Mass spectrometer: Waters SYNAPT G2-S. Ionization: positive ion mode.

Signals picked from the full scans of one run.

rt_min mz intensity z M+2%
15.96 829.7173 1.3e3 1 -
15.96 327.9653 1.3e3 - -
15.96 537.4858 1.1e3 - -
15.96 209.9150 1.0e3 - -
15.96 604.5354 9.9e2 - -
15.96 841.7181 7.9e2 1 67
15.96 252.9390 7.2e2 - -
15.96 210.9907 6.1e2 - -
15.96 227.2004 5.0e2 - -
15.96 563.5012 4.3e2 - -
15.96 373.0988 4.2e2 - -
16.01 603.5307 1.5e3 - -
16.01 343.0150 1.4e3 - -
16.01 837.2404 1.3e3 - -
16.01 267.9985 1.0e3 - -
16.01 844.7372 8.0e2 - -
16.01 307.2021 7.1e2 - -
16.01 282.9929 6.8e2 - -
16.01 668.6155 6.6e2 1 -
16.01 250.9410 6.6e2 - -
16.01 192.9805 5.7e2 - -
16.01 354.2829 5.3e2 - -
16.01 787.6513 5.0e2 - -
16.01 789.6415 5.0e2 - -
16.09 565.5182 8.4e2 - -
16.09 489.0537 8.0e2 - -
16.09 120.9824 7.4e2 - -
16.09 208.0323 6.9e2 - -
16.09 764.2243 5.8e2 - -
16.09 179.0350 4.5e2 - -
16.09 789.6757 4.4e2 - -
16.15 270.9753 5.5e2 - -
16.15 253.1913 4.8e2 - -
16.23 836.7728 1.3e3 - -
16.23 758.5635 8.4e2 1 -
16.23 837.2180 8.0e2 - -
16.23 605.5491 7.8e2 - -
16.23 847.7412 7.5e2 - -
16.23 752.2349 6.8e2 - -
16.23 223.0270 6.2e2 - -
16.23 604.6022 3.7e2 - -
16.29 822.7489 1.6e3 - -
16.29 614.1856 1.2e3 - -
16.29 371.1005 9.1e2 - -
16.29 431.0857 8.7e2 - -
16.29 237.0790 8.2e2 - -
16.29 760.5773 5.9e2 - -
16.29 401.9853 4.5e2 - -
16.29 209.0288 3.6e2 - -
16.35 522.5941 1.1e3 - -
16.35 579.5285 9.6e2 1 -
16.35 696.6471 6.9e2 - -
16.35 283.1738 5.9e2 - -
16.35 787.6015 5.4e2 - -
16.35 445.0823 4.8e2 - -
16.35 262.1820 4.4e2 - -
16.35 829.6822 3.6e2 - -
16.43 429.2383 9.2e2 - -
16.43 372.0644 8.6e2 - -
16.43 237.1594 7.1e2 - -
16.43 231.2508 6.0e2 - -
16.43 191.0015 5.5e2 - -
16.43 301.0046 4.9e2 - -
16.43 311.2038 4.8e2 - -
16.43 282.2054 4.7e2 - -
16.43 632.6316 4.5e2 - -
16.43 235.1813 4.4e2 - -
16.43 222.0866 4.3e2 - -
16.43 351.0981 3.7e2 - -
16.43 737.6387 3.5e2 - -
16.49 209.1650 1.9e3 - -
16.49 102.0919 1.2e3 - -
16.49 223.0636 8.5e2 - -
16.49 797.7485 6.4e2 - -
16.49 787.5925 6.4e2 - -
16.49 418.0339 5.2e2 - -
16.49 407.3354 4.8e2 - -
16.49 416.9780 4.7e2 - -
16.49 792.6626 4.4e2 - -
16.49 281.0131 4.1e2 - -
16.49 223.0818 3.9e2 - -
16.57 824.7522 9.2e2 - -
16.57 817.6747 6.5e2 - -
16.57 846.7607 6.1e2 - -
16.57 457.2711 5.9e2 - -
16.57 690.2012 5.7e2 - -
16.57 207.1851 4.5e2 - -
16.57 239.1754 4.0e2 - -
16.57 322.2103 3.8e2 - -
16.63 291.9955 8.0e2 - -
16.63 838.2387 7.6e2 - -
16.63 223.2169 5.7e2 - -
16.63 290.0144 4.9e2 - -
16.63 523.5991 4.6e2 - -
16.63 147.0655 3.5e2 - -
16.63 767.6839 3.2e2 - -
16.71 788.6703 7.6e2 - -
16.71 371.2254 7.2e2 - -
16.71 608.3834 6.4e2 - -
16.71 576.5036 6.2e2 - -
16.71 248.0586 6.1e2 - -
16.71 309.1868 5.2e2 - -
16.71 816.6384 4.1e2 - -
16.71 372.0998 4.0e2 - -
16.77 149.0238 1.8e3 - -
16.77 297.2169 1.1e3 - -
16.77 358.0655 8.8e2 - -
16.77 334.3397 6.8e2 - -
16.77 345.9887 5.7e2 - -
16.77 835.5892 4.7e2 - -
16.77 121.0402 3.9e2 - -
16.77 236.2004 3.2e2 - -
16.83 309.2139 7.5e2 - -
16.83 170.1179 6.9e2 - -
16.83 181.1588 6.1e2 - -
16.83 801.6728 5.7e2 - -
16.83 600.4648 5.7e2 - -
16.83 322.2142 5.0e2 - -
16.83 524.4564 4.3e2 - -
16.83 831.6664 4.0e2 - -
16.83 371.3246 3.9e2 - -
16.91 512.4144 1.1e3 - -
16.91 343.0165 9.5e2 - -
16.91 291.9935 8.5e2 - -
16.91 615.1807 6.5e2 - -
16.91 308.0252 6.3e2 - -
16.91 220.1695 5.4e2 - -
16.91 599.5009 5.3e2 - -
16.91 416.9771 4.9e2 - -
16.91 813.6781 4.3e2 - -
16.91 167.0341 3.5e2 - -
16.97 504.1063 8.6e2 - -
16.97 764.5355 6.0e2 - -
16.97 726.2245 5.3e2 - -
16.97 325.2117 5.3e2 - -
16.97 359.0132 5.0e2 - -
16.97 604.5973 4.6e2 - -
16.97 793.6994 4.4e2 - -
16.97 823.7348 4.1e2 - -
16.97 341.3499 4.0e2 - -
16.97 253.1419 3.3e2 - -
17.05 503.1058 1.5e3 - -
17.05 206.1175 1.2e3 - -
17.05 847.7454 8.7e2 - -
17.05 838.7614 7.1e2 - -
17.05 344.9922 6.6e2 - -
17.05 137.0967 4.1e2 - -
17.05 252.1955 3.8e2 - -
17.05 752.6402 3.7e2 - -
17.05 149.0834 3.6e2 - -
17.05 640.5894 3.0e2 - -
17.10 578.5193 1.0e3 - -
17.10 815.6952 9.5e2 - -
17.10 782.7115 9.3e2 1 -
17.10 166.1593 9.0e2 - -
17.10 584.4708 5.2e2 - -
17.10 761.5829 4.4e2 - -
17.10 818.6604 3.7e2 - -
17.10 155.1191 2.5e2 - -
17.18 764.2113 1.3e3 - -
17.18 519.1358 1.1e3 - -
17.18 750.5204 1.0e3 1 -
17.18 786.5965 9.1e2 - -
17.18 690.1927 7.8e2 - -
17.18 195.1125 7.6e2 - -
17.18 228.1015 5.8e2 - -
17.18 820.7870 5.0e2 - -
17.18 162.0915 5.0e2 - -
17.18 149.0450 4.6e2 - -
17.18 521.1308 4.3e2 - -
17.18 436.3581 4.0e2 - -
17.18 798.6379 4.0e2 - -
17.18 223.1807 3.8e2 - -
17.24 710.2027 1.2e3 1 -
17.24 664.4609 7.8e2 1 -
17.24 175.1332 6.8e2 - -
17.24 224.1649 6.7e2 - -
17.24 815.6480 5.8e2 - -
17.24 415.2516 5.8e2 - -
17.24 224.0596 5.6e2 - -
17.24 552.5042 5.2e2 - -
17.24 761.7356 5.1e2 - -
17.24 362.3684 4.6e2 - -
17.24 166.1090 4.5e2 - -
17.24 283.2625 4.4e2 - -
17.24 441.3210 4.0e2 - -
17.30 195.1571 1.2e3 - -
17.30 284.0253 9.8e2 - -
17.30 834.7474 7.4e2 - -
17.30 101.0602 7.1e2 - -
17.30 282.9937 6.6e2 - -
17.30 556.4414 6.5e2 - -
17.30 173.0783 6.4e2 - -
17.30 430.3862 6.1e2 - -
17.30 845.6962 5.6e2 - -
17.30 236.1647 5.4e2 - -
17.30 321.1304 4.8e2 - -
17.30 388.2528 4.8e2 - -
17.30 644.4548 3.1e2 - -
17.30 825.7543 2.8e2 - -
17.38 195.1224 8.8e2 - -
17.38 750.5114 8.0e2 - -
17.38 238.1798 6.2e2 - -
17.38 193.1452 6.0e2 - -
17.38 829.6650 4.3e2 - -
17.38 832.7299 3.5e2 - -
17.38 740.4586 3.3e2 - -
17.44 722.5160 1.1e3 - -
17.44 764.2184 8.8e2 - -
17.44 225.1957 7.1e2 - -
17.44 786.5876 6.7e2 - -
17.44 602.5204 5.9e2 - -
17.44 292.1903 5.6e2 - -
17.44 644.4929 5.2e2 - -
17.44 833.7258 5.1e2 - -
17.44 599.5019 4.9e2 - -
17.44 164.1074 4.7e2 - -
17.44 207.1853 4.4e2 - -
17.44 490.0544 4.2e2 - -
17.44 614.4812 4.1e2 - -
17.44 222.0849 3.8e2 - -
17.52 181.1333 7.5e2 - -
17.52 615.1763 7.3e2 - -
17.52 281.1852 5.9e2 - -
17.52 365.1559 5.4e2 - -
17.52 753.2319 4.7e2 - -
17.52 264.1956 4.5e2 - -
17.52 628.4968 3.8e2 - -
17.52 369.3507 3.5e2 - -
17.58 348.3248 1.2e3 - -
17.58 354.2843 7.0e2 - -
17.58 311.2031 6.1e2 - -
17.58 520.1365 5.7e2 - -
17.58 358.0689 5.6e2 - -
17.58 754.6887 5.0e2 - -
17.58 271.1541 3.5e2 - -
17.66 664.4540 1.4e3 - -
17.66 327.2002 1.4e3 - -
17.66 601.5171 1.1e3 - -
17.66 787.6686 7.6e2 - -
17.66 793.6812 7.4e2 - -
17.66 577.1247 6.3e2 - -
17.66 523.4712 6.1e2 - -
17.66 786.6072 4.8e2 - -
17.66 832.6914 3.1e2 - -
17.72 133.0639 1.2e3 - -
17.72 820.7282 9.0e2 - -
17.72 234.1852 8.4e2 - -
17.72 212.1646 6.2e2 - -
17.72 751.5152 4.7e2 - -
17.78 133.0864 1.4e3 - -
17.78 505.1037 6.7e2 - -
17.78 376.3569 5.3e2 - -
17.78 843.6757 5.1e2 - -
17.78 347.3129 4.9e2 - -
17.78 432.2767 4.7e2 - -
17.78 253.1916 4.5e2 - -
17.78 475.0032 3.7e2 - -
17.78 251.1765 3.5e2 - -
17.86 210.1846 9.8e2 - -
17.86 251.0463 8.6e2 - -
17.86 837.7675 8.1e2 - -
17.86 309.1893 8.0e2 - -
17.86 551.4952 7.0e2 - -
17.86 806.7164 6.4e2 - -
17.86 261.1951 5.6e2 - -
17.86 174.0900 5.0e2 - -
17.86 198.9904 4.6e2 - -
17.86 766.6901 3.8e2 - -
17.86 599.4967 3.5e2 - -
17.92 539.1586 8.7e2 - -
17.92 809.7374 6.8e2 - -
17.92 819.7885 6.7e2 - -
17.92 700.5594 5.7e2 - -
17.92 841.6618 4.8e2 - -
17.92 669.4181 3.0e2 - -
17.92 482.4051 2.9e2 - -
18.00 312.3608 6.3e2 - -
18.00 290.1746 6.1e2 - -
18.00 615.1843 5.7e2 - -
18.00 759.5732 5.1e2 - -
18.00 792.6679 4.9e2 - -
18.00 359.0100 3.5e2 - -
18.00 124.1129 3.5e2 - -
18.00 605.5416 3.3e2 - -
18.00 158.1549 3.3e2 - -
18.06 652.4085 5.5e2 - -
18.06 814.6319 5.4e2 - -
18.06 430.0823 5.4e2 - -
18.06 127.0732 5.3e2 - -
18.06 837.7459 4.4e2 - -
18.06 665.4536 4.4e2 - -
18.06 167.1179 4.0e2 - -
18.06 224.1630 3.8e2 - -
18.06 305.1854 3.6e2 - -
18.06 686.5435 3.2e2 - -
18.06 209.0301 3.0e2 - -
18.14 752.2305 1.6e3 - -
18.14 237.1958 1.5e3 - -
18.14 322.2114 8.2e2 - -
18.14 796.7221 6.9e2 - -
18.14 797.7392 6.2e2 - -
18.14 468.3866 5.6e2 - -
18.14 540.4435 4.6e2 - -
18.14 373.0618 4.4e2 - -
18.19 371.2269 1.1e3 - -
18.19 125.1077 1.0e3 - -
18.19 251.0452 9.1e2 - -
18.19 170.1372 8.8e2 - -
18.19 239.1482 7.9e2 - -
18.19 835.7401 7.6e2 - -
18.19 838.2231 6.4e2 - -
18.19 324.3251 6.2e2 - -
18.19 808.7414 6.1e2 - -
18.19 297.0199 5.7e2 - -
18.19 355.2183 5.4e2 - -
18.19 241.2349 5.0e2 - -
18.19 164.1069 4.8e2 - -
18.19 820.7913 4.7e2 - -
18.19 327.3816 4.7e2 - -
18.19 537.4843 4.4e2 - -
18.19 121.0395 3.1e2 - -
18.19 123.0560 2.9e2 - -
18.19 355.2844 2.9e2 - -
18.19 803.6396 2.7e2 - -
18.25 836.7517 6.9e2 - -
18.25 815.6927 5.7e2 - -
18.25 280.0955 5.2e2 - -
18.25 787.5964 5.1e2 - -
18.25 118.0655 5.1e2 - -
18.33 327.0770 1.1e3 - -
18.33 328.2079 7.6e2 - -
18.33 551.5028 6.8e2 - -
18.33 309.2222 6.7e2 - -
18.33 296.2946 5.7e2 - -
18.33 309.1875 5.7e2 - -
18.33 325.2110 4.7e2 - -
18.33 222.0847 4.0e2 - -
18.33 137.0962 3.9e2 - -
18.33 271.1512 3.6e2 - -
18.33 324.1999 3.0e2 - -
18.39 707.1233 8.3e2 - -
18.39 227.1848 7.6e2 - -
18.39 608.3824 7.1e2 - -
18.39 431.0838 6.0e2 - -
18.39 208.1337 5.4e2 - -
18.39 728.5911 4.1e2 - -
18.39 147.0663 3.8e2 - -
18.39 696.4341 3.8e2 - -
18.47 177.1123 1.2e3 - -
18.47 193.1461 6.6e2 - -
18.47 114.8935 6.2e2 - -
18.47 758.5657 5.4e2 - -
18.47 298.0462 4.4e2 - -
18.47 179.1189 3.4e2 - -
18.53 837.2184 8.1e2 - -
18.53 331.2116 6.3e2 - -
18.53 768.6988 5.5e2 - -
18.53 579.5314 5.3e2 - -
18.53 520.3316 5.3e2 - -
18.53 759.5656 4.4e2 - -
18.53 401.2369 4.3e2 - -
18.53 158.1908 3.3e2 - -
18.53 781.7084 3.2e2 - -
18.61 522.5955 8.4e2 - -
18.61 363.3095 7.8e2 - -
18.61 672.5268 5.8e2 - -
18.61 227.2005 5.5e2 - -
18.61 238.1802 5.1e2 - -
18.61 181.1583 5.1e2 - -
18.61 817.6537 4.6e2 - -
18.61 225.1603 4.1e2 - -
18.61 757.3316 2.6e2 - -
18.61 149.0961 2.5e2 - -
18.61 509.3623 2.3e2 - -
18.67 693.1768 8.1e2 1 -
18.67 323.1962 7.5e2 - -
18.67 380.2941 6.9e2 - -
18.67 846.7348 5.3e2 - -
18.67 109.1021 4.4e2 - -
18.67 728.2256 4.2e2 - -
18.67 552.6333 3.7e2 - -
18.67 502.3725 3.6e2 - -
18.67 815.6433 3.5e2 - -
18.73 182.1906 1.2e3 - -
18.73 710.2093 8.9e2 - -
18.73 176.1070 8.1e2 - -
18.73 224.0594 6.0e2 - -
18.73 809.7281 5.6e2 - -
18.73 723.5163 5.4e2 - -
18.73 166.1087 5.2e2 - -
18.73 781.1587 4.2e2 - -
18.73 290.1741 4.1e2 - -
18.73 248.0587 3.9e2 - -
18.73 845.6934 3.7e2 - -
18.73 614.4805 3.5e2 - -
18.73 264.1957 3.4e2 - -
18.81 575.5036 9.0e2 - -
18.81 170.1354 7.4e2 - -
18.81 459.2801 5.9e2 - -
